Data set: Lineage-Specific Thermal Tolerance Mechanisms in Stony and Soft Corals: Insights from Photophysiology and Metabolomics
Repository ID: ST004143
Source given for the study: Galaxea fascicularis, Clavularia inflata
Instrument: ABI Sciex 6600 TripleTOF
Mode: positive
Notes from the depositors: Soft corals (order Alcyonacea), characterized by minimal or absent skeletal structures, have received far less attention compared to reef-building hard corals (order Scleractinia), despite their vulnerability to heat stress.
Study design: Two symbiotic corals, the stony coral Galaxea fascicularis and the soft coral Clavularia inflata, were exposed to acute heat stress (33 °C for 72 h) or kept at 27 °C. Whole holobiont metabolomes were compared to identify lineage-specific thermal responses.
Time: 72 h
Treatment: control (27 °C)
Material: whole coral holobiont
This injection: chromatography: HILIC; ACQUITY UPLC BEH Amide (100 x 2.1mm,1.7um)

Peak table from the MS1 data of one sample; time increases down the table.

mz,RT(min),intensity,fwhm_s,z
126.055,1.00,1.4e7,5,-
321.242,1.00,7.2e6,9,1
353.269,1.00,5.1e6,9,-
452.239,1.00,5.0e6,6,1
568.382,1.00,4.0e6,11,-
228.087,1.00,3.2e6,5,-
171.076,1.00,2.6e6,7,-
836.593,1.00,1.8e6,3,-
239.061,1.00,1.4e6,4,-
204.100,1.00,1.4e6,5,-
406.353,1.00,1.1e6,7,-
100.076,1.01,5.0e6,7,-
237.064,1.01,4.4e6,7,-
245.113,1.01,2.6e6,7,-
130.069,1.01,2.2e6,6,-
227.103,1.01,1.9e6,13,-
281.125,1.01,1.8e6,7,-
305.134,1.01,1.4e6,5,-
413.119,1.01,1.2e6,5,-
417.297,1.01,1.1e6,3,-
292.129,1.01,1.1e6,9,-
546.400,1.02,1.2e7,10,1
338.135,1.02,3.4e6,7,-
498.172,1.02,1.6e6,10,-
659.246,1.02,1.2e6,5,-
894.636,1.03,7.5e6,5,1
447.822,1.03,3.0e6,7,-
944.578,1.03,1.3e6,5,-
456.335,1.04,1.1e7,6,2
438.358,1.04,8.8e6,3,1
137.071,1.04,6.5e6,22,-
528.183,1.04,1.6e6,11,-
331.284,1.04,1.0e6,5,-
339.253,1.05,5.6e6,8,1
289.103,1.05,5.5e6,7,-
586.556,1.05,4.5e6,17,-
780.635,1.05,2.9e6,19,1
79.021,1.05,2.8e6,5,-
768.626,1.05,2.5e6,16,-
455.385,1.05,2.0e6,28,-
449.326,1.05,1.7e6,6,-
359.371,1.06,8.5e6,8,1
752.603,1.06,5.8e6,15,1
313.274,1.06,4.9e6,14,-
397.295,1.06,3.1e6,5,-
482.395,1.06,3.0e6,28,-
435.324,1.06,2.3e6,13,-
304.263,1.06,2.2e6,5,-
590.551,1.06,2.0e6,17,-
408.152,1.06,1.7e6,4,-
618.582,1.06,1.2e6,10,-
572.505,1.06,1.1e6,5,-
319.093,1.06,1.1e6,6,-
356.352,1.07,1.0e7,7,1
317.211,1.07,9.6e6,11,1
784.630,1.07,2.8e6,16,1
126.103,1.07,1.7e6,50,-
530.333,1.08,4.6e6,10,1
373.199,1.08,2.2e6,4,-
453.150,1.08,2.1e6,9,-
485.356,1.08,2.0e6,5,2
738.588,1.08,1.6e6,14,-
131.086,1.08,1.4e6,11,-
258.193,1.08,1.3e6,8,-
422.312,1.08,1.3e6,8,-
185.133,1.08,1.2e6,6,-
169.101,1.08,1.1e6,11,-
351.217,1.10,1.2e7,5,1
315.196,1.10,9.3e6,6,1
333.206,1.10,8.7e6,5,1
604.567,1.10,7.5e6,16,1
259.206,1.10,6.2e6,9,1
493.280,1.10,5.0e6,9,1
275.201,1.10,4.5e6,9,1
535.288,1.10,3.9e6,8,-
938.662,1.10,3.3e6,7,1
239.179,1.10,3.1e6,10,-
495.296,1.10,2.8e6,9,-
481.201,1.10,2.0e6,57,-
95.086,1.10,1.7e6,24,-
219.138,1.10,1.2e6,4,-
483.399,1.10,1.1e6,11,-
533.273,1.11,4.8e6,9,1
305.211,1.11,4.5e6,5,-
469.835,1.11,3.9e6,6,2
139.087,1.11,3.3e6,10,-
253.145,1.11,3.1e6,26,-
389.267,1.11,2.7e6,7,-
466.182,1.11,2.7e6,58,-
497.225,1.11,2.1e6,8,-
178.109,1.11,1.9e6,49,-
794.651,1.11,1.5e6,19,-
329.248,1.11,1.5e6,5,-
332.267,1.11,1.4e6,5,-
181.122,1.11,1.4e6,4,-
175.112,1.11,1.2e6,5,-
119.060,1.11,1.2e6,16,-
186.103,1.11,1.2e6,12,-
296.124,1.11,1.1e6,4,-
366.273,1.12,2.1e6,5,-
